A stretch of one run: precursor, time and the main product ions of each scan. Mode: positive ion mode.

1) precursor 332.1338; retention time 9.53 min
105.0330	23
111.0798	5
149.0578	100
150.0614	10
163.9130	4
287.0985	4

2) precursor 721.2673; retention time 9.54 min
177.0841	73
365.1205	94
379.2023	55
379.9150	53
381.1104	100
395.8429	45
688.0015	55
718.3938	45
719.0867	45
719.2360	45

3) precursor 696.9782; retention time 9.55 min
115.1094	12
173.1515	24
233.1714	15
337.0980	10
685.0099	13
685.5231	16
693.5309	83
694.0311	100
694.5314	59
695.0297	29

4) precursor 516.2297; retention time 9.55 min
105.0301	12
107.9631	8
131.0687	8
175.0159	11
177.0886	100
178.0904	15
365.1307	12
377.1960	21
378.1833	10
379.2939	10

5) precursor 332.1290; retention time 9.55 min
96.9255	4
105.0322	14
149.0572	100
150.0603	13
271.2069	4

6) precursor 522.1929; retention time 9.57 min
98.9857	100
105.0320	93
107.9672	65
177.1120	76
268.8793	83
385.0671	76
406.1142	69
497.8614	69
502.2718	76
519.3508	69

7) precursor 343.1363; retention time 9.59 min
105.0317	20
107.9631	5
163.0733	100
164.0764	16
211.1633	5
327.0778	4

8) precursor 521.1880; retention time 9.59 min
98.9830	62
105.0293	59
133.0863	62
177.0883	100
178.0915	76
179.0914	59
181.9470	57
215.0729	57
266.1609	62
407.9395	70

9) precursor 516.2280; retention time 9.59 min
105.0325	35
106.0331	20
123.0408	16
123.9394	8
177.0893	100
178.0909	37
188.0992	9
365.1374	21
377.1891	17
479.2954	10

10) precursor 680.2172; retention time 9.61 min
337.1039	51
338.1065	10
365.1344	100
366.1382	24
367.1397	5

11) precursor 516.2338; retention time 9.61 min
105.0319	32
177.0884	100
178.0950	14
226.9447	8
261.0993	8
266.9237	11
267.1641	8
283.0404	8
377.1927	18
378.2066	9

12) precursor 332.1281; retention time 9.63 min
105.0315	46
109.0960	5
149.0585	100
150.0618	19
151.0914	4
191.1764	6
199.1332	6
235.1277	4
295.1927	9

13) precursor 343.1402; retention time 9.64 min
105.0323	59
111.0798	13
123.0446	8
163.0095	7
163.0739	100
164.0763	19
192.9454	8
210.8774	7
251.0462	7
341.1665	11

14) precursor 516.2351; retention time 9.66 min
98.9799	10
105.0315	26
106.0403	9
175.0122	12
177.0894	100
178.0952	22
179.0941	12
260.9304	10
377.1962	15
378.2049	9

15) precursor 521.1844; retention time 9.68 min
105.0320	100
145.1172	52
205.1084	55
229.2868	55
268.8369	55
279.1237	60
320.8555	67
337.0988	98
469.3235	80
478.2990	52

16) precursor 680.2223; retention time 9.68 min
337.1019	61
338.1065	12
365.1338	100
366.1364	29

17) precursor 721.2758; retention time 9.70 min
117.0961	49
133.0908	55
283.2643	100
365.1263	63
374.3090	55
381.1055	88
382.1115	63
719.0706	51
719.4886	57
719.7692	53

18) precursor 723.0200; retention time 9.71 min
115.1104	15
173.1528	15
241.1996	8
283.2626	15
337.1017	25
381.1024	16
720.6349	12
721.2242	9
721.3180	100
721.4130	8

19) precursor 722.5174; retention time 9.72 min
115.1104	56
173.1518	90
233.1714	55
256.1750	45
283.2560	100
381.1077	79
599.2693	68
714.5374	44
716.5029	52
720.8937	58

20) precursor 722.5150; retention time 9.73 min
283.2622	88
337.1005	100
381.1081	84
599.2824	43
714.0344	72
714.5405	46
719.8732	78
720.2037	55
720.5377	51
720.8891	42

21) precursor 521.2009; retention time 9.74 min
123.0489	100
145.0644	85
177.0854	81
178.0895	85
243.9429	100
271.8900	96
301.9497	92
321.1679	92
477.2903	100
518.2953	85

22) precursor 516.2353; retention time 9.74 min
105.0313	43
106.0371	8
177.0885	100
178.0928	13
243.9360	14
265.9563	9
365.1363	9
377.1949	32
477.3026	9
499.2328	9

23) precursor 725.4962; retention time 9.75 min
117.0896	17
173.1520	18
337.1036	13
338.1048	17
365.1372	11
722.3210	14
722.5507	95
723.0521	100
723.3186	15
723.5538	46

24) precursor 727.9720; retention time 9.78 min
173.1520	19
337.1019	30
365.1277	21
369.2588	11
410.8558	11
724.0482	15
724.8458	11
725.0263	100
725.5298	65
726.0333	66

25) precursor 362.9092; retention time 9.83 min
105.0323	57
106.0374	16
158.9628	14
163.0740	100
164.0781	36
165.0765	18
226.9481	57
343.1527	29
344.1553	15
361.1781	17

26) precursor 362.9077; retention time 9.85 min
105.0320	36
158.9577	17
163.0730	100
164.0760	18
218.0923	9
226.9489	26
232.9348	7
343.1515	9
344.1536	14
361.1841	9

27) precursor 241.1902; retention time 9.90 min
95.0847	100
105.0312	65
113.0540	57
117.0889	65
123.1112	65
130.8866	76
160.0568	70
195.0915	78
216.0652	59
238.9478	59

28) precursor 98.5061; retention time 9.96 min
90.0038	100
96.9725	41

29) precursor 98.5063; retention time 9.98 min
88.5082	13
89.5066	37
90.0067	30
98.5090	100

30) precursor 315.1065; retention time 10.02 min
105.0267	31
111.0769	4
149.0505	100
150.0555	18
169.9987	4
177.0819	18
201.8576	4
202.8814	4
279.1343	4
293.8895	4

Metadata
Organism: Homo sapiens
Acquired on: maXis
Preparation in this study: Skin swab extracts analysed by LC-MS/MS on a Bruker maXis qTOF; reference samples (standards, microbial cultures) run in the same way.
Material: skin swab
Data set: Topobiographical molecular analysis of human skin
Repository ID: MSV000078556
